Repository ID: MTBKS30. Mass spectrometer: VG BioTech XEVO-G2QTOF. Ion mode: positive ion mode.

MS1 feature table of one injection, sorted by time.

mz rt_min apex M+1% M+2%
142.965 0.58 1.5e2 - -
96.960 0.59 2.4e2 - -
143.957 0.59 1.9e2 - -
142.957 0.59 1.3e2 - -
159.971 0.61 2.0e2 - -
145.930 0.61 2.5e2 - -
163.940 0.62 3.7e2 - -
118.943 0.62 3.1e2 - -
113.965 0.62 3.7e2 - -
145.952 0.63 1.4e2 - -
142.960 0.65 2.3e2 - -
130.008 0.65 1.9e2 - -
157.999 0.66 1.7e2 - -
187.960 0.66 1.6e2 - -
118.942 0.67 3.4e2 - -
97.965 0.67 1.4e2 - -
113.963 0.67 3.3e2 - -
97.968 0.67 1.6e2 - -
139.962 0.67 1.5e2 - -
149.933 0.67 1.4e2 - -
156.971 0.68 1.5e2 - -
159.965 0.68 3.8e2 - -
146.935 0.68 1.2e2 - -
184.986 0.69 2.5e2 - -
94.545 0.72 1.8e2 - -
107.001 0.74 4.2e2 - -
106.003 0.74 3.3e2 - -
315.952 0.74 2.8e2 - -
83.015 0.74 1.8e2 - -
106.049 0.87 3.3e2 - -
286.089 0.93 3.0e2 - -
70.066 0.93 2.1e2 - -
225.012 0.93 2.1e2 - -
517.019 0.93 1.7e2 - -
837.145 0.95 4.3e2 - -
405.013 0.95 4.0e2 - -
289.090 0.95 3.7e2 - -
365.115 0.95 3.6e2 - -
414.053 0.95 3.4e2 - -
204.084 0.95 3.4e2 - -
101.023 0.95 3.0e2 - -
171.029 0.95 2.4e2 - -
225.020 0.95 2.1e2 - -
136.074 0.95 2.0e2 - -
495.015 0.97 3.9e2 - -
84.082 0.97 2.3e2 - -
486.038 0.97 2.1e2 - -
161.042 0.97 1.8e2 - -
113.023 0.97 1.6e2 - -
405.005 0.99 3.2e2 - -
664.119 0.99 3.2e2 - -
495.006 0.99 2.9e2 - -
265.011 1.01 2.8e2 - -
335.079 1.01 2.2e2 - -
463.057 1.01 1.9e2 - -
135.030 1.01 1.3e2 - -
230.987 1.05 3.9e2 - -
324.025 1.05 2.0e2 - -
278.036 1.05 1.4e2 - -
115.036 1.06 3.2e2 - -
177.033 1.06 3.0e2 - -
160.061 1.06 1.5e2 - -
159.942 1.07 2.1e2 - -
286.916 1.08 3.1e2 - -
206.959 1.08 2.2e2 - -
128.947 1.08 1.2e2 - -
323.977 1.09 4.0e2 - -
231.969 1.09 3.5e2 - -
102.090 1.09 3.0e2 - -
388.983 1.09 1.8e2 - -
229.973 1.11 3.4e2 - -
254.963 1.11 2.6e2 - -
292.017 1.11 2.1e2 - -
344.096 1.11 2.0e2 - -
175.010 1.11 1.6e2 - -
232.971 1.11 1.3e2 - -
324.976 1.12 2.4e2 - -
148.065 1.12 2.2e2 - -
190.113 1.12 2.0e2 - -
123.011 1.12 1.9e2 - -
99.009 1.12 1.6e2 - -
71.014 1.12 1.4e2 - -
143.036 1.13 3.4e2 - -
128.033 1.13 1.3e2 - -
346.050 1.13 1.3e2 - -
115.040 1.14 3.0e2 - -
184.975 1.14 1.4e2 - -
139.041 1.14 1.4e2 - -
98.986 1.15 3.9e2 - -
190.105 1.15 2.8e2 - -
131.032 1.15 2.8e2 - -
334.977 1.15 2.1e2 - -
144.983 1.15 1.4e2 - -
95.013 1.16 4.0e2 - -
363.972 1.16 3.2e2 - -
293.016 1.16 2.8e2 - -
128.951 1.16 2.4e2 - -
113.964 1.16 2.0e2 - -
131.036 1.16 1.5e2 - -
173.099 1.16 1.3e2 - -
182.982 1.16 1.2e2 - -
150.060 1.18 2.7e2 - -
136.064 1.18 1.6e2 - -
229.951 1.18 1.3e2 - -
202.951 1.19 3.7e2 - -
380.971 1.19 2.6e2 - -
382.032 1.19 1.2e2 - -
130.967 1.20 3.6e2 - -
379.966 1.20 3.0e2 - -
356.155 1.20 2.7e2 - -
113.961 1.20 1.5e2 - -
85.029 1.20 1.4e2 - -
128.068 1.20 1.4e2 - -
148.056 1.21 3.5e2 - -
379.972 1.21 2.9e2 - -
451.991 1.21 1.8e2 - -
344.923 1.21 1.2e2 - -
310.083 1.22 3.9e2 - -
136.060 1.22 2.6e2 - -
162.076 1.22 1.4e2 - -
391.994 1.24 3.0e2 - -
134.047 1.24 2.4e2 - -
264.961 1.24 2.3e2 - -
128.075 1.24 1.3e2 - -
392.973 1.24 1.2e2 - -
201.959 1.25 3.2e2 - -
682.922 1.25 2.5e2 - -
395.988 1.25 2.0e2 - -
245.949 1.25 1.9e2 - -
405.008 1.25 1.5e2 - -
134.043 1.27 2.2e2 - -
435.972 1.27 2.1e2 - -
452.994 1.27 1.2e2 - -
232.990 1.29 3.9e2 - -
409.011 1.29 3.1e2 21 -
166.086 1.29 2.4e2 - -
408.026 1.29 2.2e2 - -
440.970 1.29 1.9e2 - -
130.963 1.29 1.4e2 - -
423.011 1.29 1.3e2 - -
440.988 1.32 3.8e2 - -
409.028 1.32 3.6e2 - -
131.023 1.32 2.0e2 - -
176.028 1.32 1.7e2 - -
289.981 1.32 1.6e2 - -
187.980 1.32 1.3e2 - -
220.116 1.32 1.3e2 - -
153.127 1.32 1.2e2 - -
201.953 1.34 4.2e2 - -
348.071 1.34 3.0e2 - -
202.953 1.34 2.5e2 - -
172.009 1.34 2.3e2 - -
104.054 1.34 1.8e2 - -
133.034 1.36 4.3e2 - -
115.040 1.37 2.2e2 - -
128.952 1.37 1.8e2 - -
431.937 1.37 1.4e2 - -
116.072 1.39 1.5e2 - -
148.033 1.41 1.8e2 - -
482.106 1.41 1.7e2 - -
395.996 1.41 1.6e2 - -
305.970 1.41 1.3e2 - -
198.149 1.44 3.1e2 - -
269.152 1.44 2.7e2 - -
172.012 1.44 2.3e2 - -
144.101 1.46 3.2e2 - -
137.059 1.46 3.1e2 - -
263.009 1.46 1.2e2 - -
435.979 1.48 3.1e2 - -
442.971 1.48 2.3e2 - -
423.002 1.48 1.3e2 - -
68.996 1.49 3.2e2 - -
210.063 1.49 1.8e2 - -
212.006 1.51 3.7e2 - -
682.909 1.51 3.1e2 - -
391.982 1.51 2.8e2 - -
164.073 1.51 1.7e2 - -
420.959 1.51 1.5e2 - -
87.007 1.51 1.5e2 - -
492.900 1.51 1.3e2 - -
420.973 1.51 1.2e2 - -
68.999 1.52 3.0e2 - -
347.979 1.52 1.8e2 - -
381.086 1.52 1.6e2 - -
193.032 1.59 2.1e2 - -
332.562 1.59 1.9e2 - -
189.041 1.59 1.5e2 - -
120.063 1.59 1.4e2 - -
409.026 1.60 2.9e2 - -
160.106 1.60 1.3e2 - -
172.059 1.62 3.6e2 - -
256.133 1.62 1.9e2 - -
143.958 1.62 1.7e2 - -
242.980 1.62 1.4e2 - -
84.043 1.62 1.8e2 - -
202.952 1.64 3.8e2 - -
287.981 1.64 2.6e2 - -
205.951 1.64 1.7e2 - -
114.054 1.64 1.4e2 - -
123.054 1.64 1.2e2 - -
